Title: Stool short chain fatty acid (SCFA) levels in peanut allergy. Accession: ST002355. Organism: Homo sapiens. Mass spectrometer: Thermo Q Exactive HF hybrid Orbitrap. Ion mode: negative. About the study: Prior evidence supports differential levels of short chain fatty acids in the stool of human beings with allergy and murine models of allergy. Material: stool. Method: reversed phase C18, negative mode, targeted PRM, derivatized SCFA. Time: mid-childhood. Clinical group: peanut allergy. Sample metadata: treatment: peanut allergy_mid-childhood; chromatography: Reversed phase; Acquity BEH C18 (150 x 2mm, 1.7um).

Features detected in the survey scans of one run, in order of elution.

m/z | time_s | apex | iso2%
314.989 | 655 | 2.1e4 | -
197.003 | 656 | 1.0e4 | -
289.008 | 656 | 9.5e3 | -
375.028 | 656 | 7.1e3 | -
174.914 | 656 | 6.7e3 | -
361.064 | 656 | 2.0e4 | -
297.047 | 656 | 1.3e4 | -
469.227 | 656 | 9.4e3 | -
245.005 | 656 | 8.2e3 | -
277.185 | 656 | 7.6e3 | -
315.058 | 656 | 9.2e3 | -
174.998 | 656 | 8.3e3 | -
429.001 | 656 | 7.5e3 | -
230.909 | 656 | 6.9e3 | -
207.054 | 657 | 1.3e4 | -
196.947 | 657 | 9.8e3 | -
244.031 | 657 | 9.5e3 | -
242.034 | 657 | 2.4e4 | -
446.906 | 657 | 7.6e3 | -
156.894 | 657 | 7.1e3 | -
267.010 | 658 | 7.7e3 | -
258.916 | 658 | 7.1e3 | -
435.047 | 658 | 6.2e3 | -
